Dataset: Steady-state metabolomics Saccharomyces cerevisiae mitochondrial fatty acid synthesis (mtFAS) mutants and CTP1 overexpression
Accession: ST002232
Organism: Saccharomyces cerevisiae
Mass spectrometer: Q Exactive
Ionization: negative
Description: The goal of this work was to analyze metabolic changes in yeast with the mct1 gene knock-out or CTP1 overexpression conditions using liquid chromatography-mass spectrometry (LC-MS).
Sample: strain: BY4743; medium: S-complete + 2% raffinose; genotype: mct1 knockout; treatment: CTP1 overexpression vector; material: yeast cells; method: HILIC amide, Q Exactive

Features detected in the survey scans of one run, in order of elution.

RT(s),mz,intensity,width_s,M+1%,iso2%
121,472.198,3.0e6,8,29,-
121,121.030,2.2e6,4,-,-
121,256.192,2.1e6,4,-,-
121,177.042,1.7e6,10,-,-
121,200.072,1.6e6,5,-,-
121,475.198,4.7e6,6,-,-
121,202.088,2.0e6,4,-,-
121,158.061,1.3e6,11,-,-
121,351.218,1.3e6,5,-,-
122,174.079,4.5e6,14,-,-
122,181.052,3.3e6,4,-,-
122,221.058,1.3e6,6,-,-
122,229.073,1.3e6,11,-,-
122,223.074,3.5e6,11,-,-
122,264.100,3.2e6,2,-,-
122,226.074,2.5e6,8,-,-
122,214.110,2.5e6,1,-,-
122,305.127,2.4e6,1,-,-
122,254.116,2.3e6,2,-,-
122,253.121,2.0e6,3,-,-
122,265.121,2.0e6,2,-,-
122,202.110,2.0e6,1,-,-
122,291.111,1.9e6,2,-,-
122,269.116,1.8e6,9,-,-
122,290.116,1.7e6,4,-,-
122,292.132,1.6e6,6,-,-
122,293.127,1.6e6,4,-,-
122,199.082,1.6e6,6,-,-
122,280.095,1.6e6,6,-,-
122,280.132,1.5e6,7,-,-
122,294.111,1.4e6,11,-,-
122,226.085,1.4e6,11,-,-
122,263.105,1.3e6,3,-,-
122,401.041,1.3e6,3,-,-
122,317.127,1.3e6,5,-,-
122,332.138,1.3e6,3,-,-
122,254.105,1.3e6,4,-,-
122,319.142,1.2e6,3,-,-
122,84.029,1.7e6,6,-,-
123,241.181,3.3e6,4,-,-
123,159.103,2.5e6,4,-,-
123,291.044,1.8e6,4,-,-
123,629.169,5.9e6,4,28,-
123,370.083,3.3e6,3,-,-
123,293.212,3.0e6,3,-,-
123,331.145,1.9e6,4,-,-
123,429.205,1.8e6,3,-,-
123,389.291,1.7e6,4,-,-
123,309.171,1.7e6,4,-,-
123,183.093,1.6e6,3,-,-
123,180.842,1.5e6,2,-,-
123,374.115,1.3e6,4,-,-
123,136.892,1.3e6,3,-,-
123,209.155,6.4e6,3,14,-
123,168.103,3.3e6,3,-,-
123,376.226,3.2e6,3,29,-
123,186.056,2.0e6,2,-,-
123,187.134,1.0e7,3,-,-
123,157.124,5.6e6,2,12,-
123,188.094,3.9e6,12,-,-
123,431.258,3.9e6,3,25,-
123,253.145,3.6e6,2,-,-
123,509.289,3.4e6,3,26,-
123,549.075,2.8e6,2,-,-
123,283.191,2.1e6,5,-,-
123,238.109,2.0e6,5,-,-
123,110.073,1.9e6,12,-,-
123,547.255,1.9e6,2,-,-
123,176.094,1.6e6,13,-,-
123,533.239,1.6e6,3,-,-
123,151.099,1.5e6,6,-,-
123,236.094,1.5e6,12,-,-
124,277.123,2.9e6,4,-,-
124,399.194,2.6e6,3,-,-
124,227.166,1.9e6,3,-,-
124,187.099,1.8e6,9,-,-
124,468.300,1.4e6,4,-,-
124,564.193,1.5e6,4,-,-
124,530.240,1.3e6,3,-,-
125,316.104,3.5e6,3,-,-
125,215.105,2.1e6,3,-,-
125,249.089,2.0e6,13,-,-
125,226.110,1.9e6,11,-,-
125,240.101,1.9e6,10,-,-
125,276.100,1.6e6,13,-,-
125,175.099,1.6e6,5,-,-
125,193.051,1.5e6,6,-,-
125,296.127,1.5e6,2,-,-
125,268.132,1.4e6,9,-,-
125,268.095,1.4e6,5,-,-
125,188.994,1.3e6,4,-,-
125,82.041,5.8e6,2,-,-
125,82.030,5.0e6,1,-,-
125,257.212,4.2e6,4,17,-
125,81.046,3.2e6,9,-,-
125,106.045,1.9e6,3,-,-
125,282.111,1.4e6,5,-,-
125,143.108,2.3e6,2,-,-
125,339.145,2.1e6,4,-,-
125,297.161,1.8e6,4,-,-
